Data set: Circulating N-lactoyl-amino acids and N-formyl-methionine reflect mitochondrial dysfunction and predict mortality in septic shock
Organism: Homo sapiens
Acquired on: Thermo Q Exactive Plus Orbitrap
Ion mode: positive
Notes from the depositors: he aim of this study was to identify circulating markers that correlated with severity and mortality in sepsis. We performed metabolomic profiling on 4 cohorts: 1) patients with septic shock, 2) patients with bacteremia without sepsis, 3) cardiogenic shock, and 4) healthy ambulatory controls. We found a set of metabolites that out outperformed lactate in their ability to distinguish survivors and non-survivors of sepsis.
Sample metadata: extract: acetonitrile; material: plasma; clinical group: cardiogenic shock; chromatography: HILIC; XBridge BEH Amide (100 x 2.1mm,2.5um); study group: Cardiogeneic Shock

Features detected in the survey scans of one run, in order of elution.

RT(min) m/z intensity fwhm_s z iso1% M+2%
5.14 333.144 1.6e5 6 - - -
5.14 174.087 1.6e5 15 - - -
5.14 478.112 1.5e5 6 - - -
5.14 221.113 1.5e5 6 - - -
5.14 126.055 1.4e5 13 - - -
5.14 178.086 1.1e5 8 - - -
5.14 345.129 1.0e5 7 - - -
5.14 148.047 9.8e4 5 - - -
5.14 859.798 8.3e4 13 - - -
5.14 88.319 7.9e4 10 - - -
5.16 150.058 6.8e5 12 1 6 -
5.16 119.016 6.5e5 6 - - -
5.16 148.051 6.1e5 6 - - -
5.16 120.081 5.9e5 13 - - -
5.16 318.131 5.8e5 6 - - -
5.16 123.044 5.2e5 13 - - -
5.16 130.050 5.1e5 15 - - -
5.16 163.060 4.7e5 8 - - -
5.16 149.043 4.6e5 6 - - -
5.16 147.076 4.6e5 15 1 9 -
5.16 205.097 3.6e5 14 - - -
5.16 246.145 2.9e5 6 - - -
5.16 239.106 2.5e5 12 - - -
5.16 150.077 2.5e5 7 - - -
5.16 111.055 2.4e5 18 - - -
5.16 87.044 2.1e5 6 - - -
5.16 160.060 2.0e5 9 - - -
5.16 177.033 2.0e5 6 - - -
5.16 317.127 1.7e5 7 - - -
5.16 178.071 1.5e5 8 - - -
5.16 334.093 1.4e5 6 - - -
5.16 191.139 1.2e5 14 - - -
5.16 203.114 1.1e5 8 - - -
5.16 169.080 1.1e5 9 - - -
5.16 213.123 1.1e5 12 - - -
5.16 203.102 1.1e5 12 - - -
5.16 99.044 1.0e5 11 - - -
5.16 238.075 9.9e4 5 - - -
5.16 337.142 9.4e4 12 - - -
5.16 175.071 8.8e4 5 - - -
5.16 184.072 8.6e4 8 - - -
5.16 449.181 8.5e4 16 - - -
5.16 146.081 8.5e4 18 - - -
5.16 203.071 6.3e4 9 - - -
5.16 243.134 4.9e4 15 - - -
5.16 103.054 4.4e4 8 - - -
5.16 109.060 4.4e4 6 - - -
5.18 162.076 7.4e5 12 - - -
5.18 127.039 5.8e5 8 - - -
5.18 317.056 5.7e5 22 1 11 -
5.18 97.028 5.3e5 9 - - -
5.18 89.042 4.9e5 7 - - -
5.18 151.070 3.8e5 7 - - -
5.18 203.061 3.7e5 15 - - -
5.18 144.066 3.3e5 12 - - -
5.18 168.096 2.6e5 12 - - -
5.18 109.029 2.3e5 7 - - -
5.18 102.045 2.2e5 8 - - -
5.18 114.055 1.6e5 33 - - -
5.18 194.048 1.5e5 11 - - -
5.18 133.059 1.2e5 8 - - -
5.18 96.044 1.2e5 18 - - -
5.18 224.059 7.5e4 6 - - -
5.18 392.166 7.0e4 7 - - -
5.18 185.103 6.2e4 7 - - -
5.18 408.179 6.2e4 13 - - -
5.18 248.059 5.4e4 8 - - -
5.18 477.213 5.1e4 15 - - -
5.18 108.044 3.9e4 17 - - -
5.18 139.050 3.9e4 14 - - -
5.20 174.112 6.5e5 7 - - -
5.20 196.082 1.2e5 9 - - -
5.20 94.041 1.1e5 5 - - -
5.20 445.160 8.1e4 12 - - -
5.20 293.098 8.0e4 7 - - -
5.20 136.062 7.4e4 17 - - -
5.20 409.112 6.3e4 9 - - -
5.20 158.081 6.1e4 17 - - -
5.20 195.121 5.8e4 16 - - -
5.20 301.118 5.1e4 14 - - -
5.20 784.581 4.4e4 11 - - -
5.20 142.062 4.0e4 16 - - -
5.20 94.065 3.7e4 9 - - -
5.20 134.060 3.6e4 13 - - -
5.22 201.030 6.6e5 5 - - -
5.22 259.005 3.4e5 6 - - -
5.22 179.048 3.3e5 5 - - -
5.22 132.066 2.9e5 6 - - -
5.22 138.091 2.9e5 7 - - -
5.22 203.040 2.0e5 8 - - -
5.22 302.969 1.7e5 5 - - -
5.22 110.096 1.2e5 6 - - -
5.22 105.068 1.1e5 6 - - -
5.22 188.092 9.0e4 11 - - -
5.22 82.065 5.0e4 14 - - -
5.22 107.049 4.5e4 15 - - -
5.22 180.069 4.4e4 6 - - -
5.22 214.118 3.2e4 6 - - -
5.24 268.052 1.9e5 4 - - -
5.24 270.958 1.8e5 8 - - -
5.24 277.089 1.5e5 7 - - -
5.24 285.116 1.1e5 6 - - -
5.24 120.056 4.6e4 13 - - -
5.24 172.097 4.1e4 8 - - -
5.24 81.053 4.0e4 17 - - -
5.24 82.053 3.4e4 12 - - -
5.26 229.088 6.4e5 5 - - -
5.26 350.154 5.4e5 6 - - -
5.26 194.118 4.3e5 38 - - -
5.26 372.136 3.1e5 5 - - -
5.26 81.045 2.2e5 17 - - -
5.26 413.141 2.2e5 5 - - -
5.26 758.569 2.2e5 15 - - -
5.26 191.103 1.8e5 6 - - -
5.26 146.092 1.7e5 8 - - -
5.26 245.150 1.7e5 16 - - -
5.26 202.082 1.6e5 5 - - -
5.26 268.073 1.6e5 4 - - -
5.26 343.063 1.5e5 5 - - -
5.26 880.924 1.4e5 7 - - -
5.26 164.092 1.4e5 7 - - -
5.26 254.100 8.3e4 6 - - -
5.26 103.050 8.2e4 18 - - -
5.26 175.119 8.1e4 30 - - -
5.26 507.066 7.5e4 6 - - -
5.26 210.073 7.2e4 13 - - -
5.26 187.108 7.1e4 13 - - -
5.26 485.220 6.8e4 9 - - -
5.26 461.115 6.7e4 7 - - -
5.26 172.072 5.5e4 26 - - -
5.26 786.599 4.8e4 13 - - -
5.26 208.088 4.7e4 11 - - -
5.26 126.066 4.0e4 16 - - -
5.26 180.102 3.9e4 11 - - -
5.26 138.066 3.7e4 17 - - -
5.26 217.107 3.6e4 11 - - -
5.26 154.061 3.3e4 14 - - -
5.28 286.159 7.9e5 5 - - -
5.28 263.074 5.8e5 7 1 10 -
5.28 148.097 5.6e5 9 - - -
5.28 308.141 5.4e5 5 - - -
5.28 396.108 5.1e5 5 - - -
5.28 88.076 5.0e5 26 - - -
5.28 147.113 4.5e5 10 1 8 -
5.28 191.017 4.2e5 5 - - -
5.28 156.077 3.9e5 18 - - -
5.28 334.139 3.2e5 5 - - -
5.28 205.118 2.6e5 7 - - -
5.28 307.026 2.4e5 7 - - -
5.28 120.066 2.4e5 12 - - -
5.28 198.124 2.1e5 5 - - -
5.28 110.071 1.9e5 8 - - -
5.28 190.107 1.6e5 9 - - -
5.28 202.068 1.5e5 8 - - -
5.28 215.139 1.4e5 20 - - -
5.28 202.101 1.3e5 5 - - -
5.28 182.092 1.2e5 14 - - -
5.28 265.031 1.2e5 4 - - -
5.28 194.102 1.1e5 15 - - -
5.28 444.152 1.1e5 8 - - -
5.28 249.084 8.8e4 5 - - -
5.28 318.095 8.8e4 5 - - -
5.28 945.889 7.8e4 5 - - -
5.28 313.046 7.4e4 6 - - -
5.28 306.030 7.1e4 5 - - -
5.28 289.071 6.0e4 7 - - -
5.28 265.105 5.5e4 5 - - -
5.28 810.599 4.7e4 12 - - -
5.28 93.021 4.0e4 14 - - -
5.28 255.101 3.6e4 6 - - -
5.28 329.005 3.0e4 10 - - -
5.28 192.102 3.0e4 10 - - -
5.30 114.091 6.5e5 27 - - -
5.30 417.198 6.0e5 6 1 22 -
5.30 295.129 4.0e5 6 - - -
5.30 381.028 3.9e5 6 - - -
5.30 245.161 2.8e5 6 - - -
5.30 267.120 9.3e4 6 - - -
5.30 349.073 8.2e4 5 - - -
5.30 255.145 6.8e4 5 - - -
5.30 208.100 6.6e4 5 - - -
5.30 443.145 5.5e4 6 - - -
5.30 228.098 4.3e4 5 - - -
5.30 142.123 3.8e4 12 - - -
5.32 403.009 4.3e5 5 - - -
5.32 396.038 2.7e5 7 - - -
5.32 233.063 2.4e5 6 - - -
5.32 346.222 1.6e5 6 - - -
5.32 549.056 1.5e5 5 - - -
5.32 397.023 6.3e4 5 - - -
5.32 211.991 6.3e4 6 - - -
5.32 449.158 5.8e4 5 - - -
5.32 252.143 5.2e4 6 - - -
5.32 139.098 3.5e4 5 - - -
5.32 135.080 3.4e4 17 - - -
5.32 155.070 3.0e4 6 - - -
5.34 131.118 6.7e5 8 1 7 -
5.34 898.935 2.7e5 5 - - -
5.34 117.066 2.1e5 6 - - -
5.34 344.206 2.1e5 5 - - -
